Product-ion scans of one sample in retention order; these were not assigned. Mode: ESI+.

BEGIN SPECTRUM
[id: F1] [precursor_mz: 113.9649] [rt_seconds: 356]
m/e, Height
113.965, 100
100.008, 21
97.065, 15
91.006, 14
90.022, 13
90.946, 13
82.020, 12
103.011, 9
84.926, 8
100.943, 8
92.001, 7
86.060, 6
END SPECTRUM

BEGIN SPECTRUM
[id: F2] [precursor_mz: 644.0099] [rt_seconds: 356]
m/e, Height
644.014, 100
538.042, 21
331.239, 20
201.090, 19
133.087, 18
569.164, 17
288.902, 17
502.923, 16
186.016, 15
497.156, 15
225.935, 15
487.883, 15
298.927, 15
109.030, 14
324.936, 14
405.983, 14
429.954, 14
502.388, 14
583.903, 14
111.014, 14
319.761, 14
426.862, 14
END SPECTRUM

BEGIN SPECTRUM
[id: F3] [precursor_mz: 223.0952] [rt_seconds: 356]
m/e, Height
223.097, 100
201.010, 14
219.019, 13
141.960, 9
183.000, 8
139.925, 7
207.034, 7
200.970, 6
182.953, 5
187.112, 5
159.972, 5
133.103, 4
205.000, 4
136.996, 4
154.941, 4
155.082, 4
162.935, 4
208.027, 4
175.030, 4
183.950, 4
205.073, 4
100.989, 3
END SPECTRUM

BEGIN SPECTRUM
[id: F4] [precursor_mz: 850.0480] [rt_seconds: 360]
m/e, Height
807.998, 100
809.002, 20
850.048, 14
675.983, 8
246.923, 7
299.918, 7
248.918, 6
669.909, 6
270.823, 5
563.964, 5
523.960, 5
209.910, 5
320.913, 5
702.673, 5
454.544, 5
166.031, 4
471.949, 4
799.567, 4
224.908, 4
362.930, 4
493.125, 4
501.008, 4
END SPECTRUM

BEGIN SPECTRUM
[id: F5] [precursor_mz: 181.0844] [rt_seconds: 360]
m/e, Height
181.081, 100
123.044, 36
177.980, 25
164.990, 21
141.959, 20
122.953, 14
137.008, 13
141.053, 13
140.951, 12
123.080, 11
135.116, 11
85.065, 11
114.950, 10
132.961, 10
157.010, 9
130.964, 9
157.974, 8
111.972, 7
139.927, 7
155.162, 6
END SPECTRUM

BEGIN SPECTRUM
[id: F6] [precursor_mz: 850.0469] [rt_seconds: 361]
m/e, Height
808.005, 100
675.977, 11
808.998, 9
407.041, 8
636.351, 7
641.362, 6
666.898, 6
453.690, 6
167.935, 5
819.054, 5
431.945, 5
539.760, 5
678.704, 5
133.087, 5
576.862, 5
763.927, 5
216.954, 5
444.995, 5
564.820, 5
212.933, 4
214.935, 4
524.424, 4
END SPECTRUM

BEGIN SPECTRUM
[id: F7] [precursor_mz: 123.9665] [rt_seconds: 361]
m/e, Height
123.967, 100
113.961, 84
100.037, 46
79.018, 43
115.966, 32
END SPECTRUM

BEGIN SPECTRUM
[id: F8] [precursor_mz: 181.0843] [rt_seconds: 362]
m/e, Height
181.083, 100
123.044, 50
159.969, 38
97.972, 29
141.957, 27
151.024, 26
120.999, 23
139.966, 23
136.083, 19
107.962, 18
161.034, 18
123.082, 18
141.920, 18
174.957, 18
79.024, 17
97.954, 17
146.983, 17
163.112, 14
90.905, 14
113.961, 13
157.944, 13
101.951, 12
END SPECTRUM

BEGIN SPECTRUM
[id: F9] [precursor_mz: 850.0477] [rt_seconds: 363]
m/e, Height
807.995, 100
850.049, 22
808.999, 17
227.927, 11
809.995, 10
175.993, 8
635.960, 8
698.998, 7
655.977, 7
543.954, 6
471.966, 6
341.069, 6
135.849, 6
808.732, 6
583.986, 5
656.711, 5
319.931, 5
359.940, 5
431.937, 5
638.963, 5
201.127, 5
625.608, 5
END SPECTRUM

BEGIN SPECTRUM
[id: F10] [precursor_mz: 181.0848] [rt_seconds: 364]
m/e, Height
181.085, 100
139.927, 62
159.968, 27
140.963, 25
126.038, 23
157.976, 23
178.064, 23
138.070, 22
97.971, 19
155.978, 15
157.071, 14
129.045, 13
121.104, 12
141.950, 12
97.066, 11
83.088, 11
100.936, 11
158.972, 11
137.965, 11
108.043, 10
164.988, 10
157.943, 10
END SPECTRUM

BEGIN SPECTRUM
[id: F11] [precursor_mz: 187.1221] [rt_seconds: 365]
m/e, Height
187.121, 100
163.119, 21
163.943, 18
109.068, 18
181.129, 15
153.958, 12
165.074, 10
127.078, 9
145.926, 9
98.989, 9
84.959, 9
118.946, 9
140.941, 9
169.990, 9
93.038, 8
116.951, 8
83.085, 8
163.008, 8
132.079, 8
144.995, 8
146.105, 8
161.013, 7
END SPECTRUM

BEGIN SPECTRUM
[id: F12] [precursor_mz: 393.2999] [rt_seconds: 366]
m/e, Height
393.296, 100
150.080, 17
106.049, 15
333.211, 14
209.117, 14
295.196, 14
317.978, 14
300.093, 14
266.973, 13
140.916, 12
221.153, 12
282.897, 12
121.067, 12
146.914, 12
176.973, 12
284.965, 12
358.958, 12
366.902, 12
378.940, 12
183.106, 11
315.179, 11
354.937, 11
END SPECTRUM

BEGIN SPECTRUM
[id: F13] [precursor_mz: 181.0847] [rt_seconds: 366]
m/e, Height
181.085, 100
159.970, 41
123.079, 38
141.924, 34
139.926, 25
123.041, 20
97.971, 20
140.986, 18
155.974, 18
164.985, 16
141.961, 13
163.085, 13
171.015, 13
158.025, 12
139.965, 12
157.018, 12
167.028, 12
143.979, 11
86.013, 11
110.108, 11
157.071, 11
113.967, 10
END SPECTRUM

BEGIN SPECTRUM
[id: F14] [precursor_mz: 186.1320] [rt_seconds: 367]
m/e, Height
163.117, 100
145.106, 65
181.953, 48
181.131, 47
146.965, 30
146.106, 24
155.989, 24
143.012, 23
172.908, 20
114.952, 19
83.085, 18
128.954, 18
145.922, 17
153.960, 17
120.890, 17
167.142, 17
168.978, 16
172.950, 16
132.937, 16
84.960, 15
101.018, 15
143.915, 15
END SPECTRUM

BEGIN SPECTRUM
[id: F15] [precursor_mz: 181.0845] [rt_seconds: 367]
m/e, Height
181.084, 100
141.960, 45
123.081, 41
97.968, 36
123.045, 18
115.957, 17
135.083, 15
159.936, 15
141.923, 14
129.013, 13
137.056, 13
159.972, 13
81.938, 12
142.986, 12
115.981, 12
124.045, 12
139.918, 12
157.936, 12
166.980, 11
129.985, 11
175.220, 11
138.063, 11
END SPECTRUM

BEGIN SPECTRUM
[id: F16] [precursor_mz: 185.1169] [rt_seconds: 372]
m/e, Height
185.116, 100
163.118, 76
178.995, 28
179.974, 25
97.971, 20
114.965, 19
169.009, 19
149.036, 18
136.970, 18
143.919, 18
98.969, 18
98.988, 17
109.052, 17
181.944, 17
137.991, 17
93.042, 16
118.974, 16
149.135, 16
167.146, 16
118.944, 14
127.078, 13
122.914, 12
END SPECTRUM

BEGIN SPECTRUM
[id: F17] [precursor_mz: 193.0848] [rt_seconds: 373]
m/e, Height
151.955, 100
107.961, 93
193.087, 75
135.043, 62
169.963, 60
109.960, 49
150.969, 34
139.017, 28
148.112, 27
174.080, 24
84.043, 23
114.015, 23
129.018, 22
105.962, 21
135.009, 21
168.963, 21
116.967, 19
152.950, 19
168.950, 17
84.944, 13
185.987, 10
END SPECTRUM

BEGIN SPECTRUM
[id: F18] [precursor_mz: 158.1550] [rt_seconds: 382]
m/e, Height
158.157, 100
146.963, 21
99.080, 20
141.132, 13
98.007, 13
116.977, 11
107.953, 10
123.084, 8
115.955, 7
133.967, 7
118.939, 7
129.955, 6
131.973, 6
114.973, 6
97.068, 5
125.000, 5
152.993, 5
102.091, 4
END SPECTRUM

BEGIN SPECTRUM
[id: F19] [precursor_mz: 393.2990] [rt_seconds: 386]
m/e, Height
393.297, 100
357.140, 23
329.184, 17
256.879, 17
354.198, 15
259.038, 15
391.275, 15
202.897, 14
121.102, 14
149.027, 14
273.931, 13
291.013, 13
130.888, 13
215.028, 13
252.024, 13
120.045, 13
304.984, 13
329.138, 13
332.968, 13
334.899, 12
248.995, 12
271.862, 12
END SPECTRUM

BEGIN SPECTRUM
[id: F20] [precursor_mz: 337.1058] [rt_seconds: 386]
m/e, Height
337.104, 100
202.964, 24
264.935, 18
297.943, 15
113.028, 15
115.043, 15
125.016, 15
286.035, 15
184.974, 15
212.931, 15
233.073, 15
263.034, 15
139.075, 14
189.955, 14
174.972, 14
203.938, 14
243.943, 14
193.039, 13
272.885, 13
319.073, 13
310.964, 13
254.009, 12
END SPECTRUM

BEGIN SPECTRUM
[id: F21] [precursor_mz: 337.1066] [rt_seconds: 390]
m/e, Height
337.108, 100
263.932, 16
299.197, 14
268.018, 13
139.006, 12
113.133, 12
227.058, 12
239.997, 12
312.876, 11
296.014, 11
303.269, 11
123.080, 11
139.075, 11
211.077, 11
230.843, 11
221.085, 10
166.982, 10
247.125, 10
252.914, 10
260.804, 10
203.873, 10
239.050, 10
END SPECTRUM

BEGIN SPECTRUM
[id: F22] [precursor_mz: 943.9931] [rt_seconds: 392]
m/e, Height
943.988, 100
265.114, 23
825.500, 18
552.919, 17
813.985, 16
830.945, 15
876.046, 14
394.922, 14
507.321, 14
658.610, 14
460.984, 13
559.040, 13
755.457, 13
486.104, 13
800.293, 13
942.434, 13
227.932, 12
440.470, 12
450.523, 12
197.128, 12
416.890, 12
430.984, 12
END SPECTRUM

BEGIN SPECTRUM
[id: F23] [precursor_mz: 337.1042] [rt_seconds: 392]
m/e, Height
337.105, 100
224.843, 20
135.086, 18
279.126, 17
177.939, 15
112.087, 15
194.958, 15
335.200, 15
169.019, 14
184.989, 14
99.988, 14
295.108, 14
123.010, 14
275.190, 13
186.987, 13
335.161, 13
277.101, 12
289.117, 12
303.966, 12
317.144, 12
321.134, 12
149.100, 11
END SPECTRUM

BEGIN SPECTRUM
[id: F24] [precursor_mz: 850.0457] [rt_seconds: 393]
m/e, Height
807.997, 100
675.980, 13
850.050, 12
809.012, 12
115.039, 6
472.941, 6
748.832, 5
815.017, 5
285.021, 5
286.013, 4
690.454, 4
312.864, 4
358.825, 4
692.131, 4
167.942, 4
501.910, 4
668.777, 4
468.980, 4
296.995, 4
436.275, 4
782.711, 4
202.054, 4
END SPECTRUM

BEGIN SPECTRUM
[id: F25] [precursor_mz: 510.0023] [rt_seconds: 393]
m/e, Height
184.076, 100
377.200, 62
391.336, 61
132.973, 51
181.086, 48
237.082, 45
419.022, 44
216.046, 43
404.883, 43
322.994, 42
377.005, 42
247.086, 41
274.983, 41
250.937, 40
307.036, 40
332.979, 40
232.107, 39
286.739, 39
303.018, 39
316.974, 39
336.851, 39
413.275, 38
END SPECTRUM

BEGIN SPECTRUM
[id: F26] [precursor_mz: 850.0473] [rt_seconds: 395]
m/e, Height
808.000, 100
850.053, 30
675.984, 26
809.036, 25
809.000, 18
408.444, 12
366.315, 11
417.945, 11
543.960, 11
83.022, 11
319.930, 11
369.946, 10
151.078, 9
248.925, 9
434.938, 9
711.004, 9
826.805, 9
227.929, 9
545.913, 9
489.743, 8
590.920, 8
235.974, 8
END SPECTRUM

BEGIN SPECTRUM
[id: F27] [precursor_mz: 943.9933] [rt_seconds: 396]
m/e, Height
943.996, 100
748.921, 20
323.959, 19
719.360, 19
871.803, 16
209.088, 14
264.994, 14
327.977, 14
568.001, 14
694.722, 14
421.909, 14
407.105, 13
223.052, 13
589.883, 13
788.708, 13
197.117, 12
330.847, 12
674.109, 12
773.859, 12
900.926, 12
524.517, 12
240.057, 12
END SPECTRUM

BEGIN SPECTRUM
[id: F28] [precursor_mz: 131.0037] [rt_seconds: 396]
m/e, Height
121.967, 100
103.947, 23
86.097, 21
85.010, 15
102.095, 15
99.928, 14
113.058, 13
78.994, 12
122.018, 12
98.978, 9
120.967, 8
112.989, 7
108.914, 6
END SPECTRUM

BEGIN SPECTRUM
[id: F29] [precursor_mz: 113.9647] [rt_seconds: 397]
m/e, Height
113.964, 100
91.002, 60
101.006, 40
90.948, 30
92.001, 29
81.998, 19
104.014, 10
102.005, 6
END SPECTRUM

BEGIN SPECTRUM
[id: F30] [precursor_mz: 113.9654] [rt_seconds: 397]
m/e, Height
113.963, 100
91.002, 25
90.950, 19
101.007, 15
82.995, 11
104.008, 10
111.033, 9
92.001, 8
100.009, 7
END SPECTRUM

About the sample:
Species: Mus musculus
MS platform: maXis 4G
Material: portal vein blood plasma
Dose: 10x dilution
Setting: specific-pathogen-free
Extract: methanol
Study: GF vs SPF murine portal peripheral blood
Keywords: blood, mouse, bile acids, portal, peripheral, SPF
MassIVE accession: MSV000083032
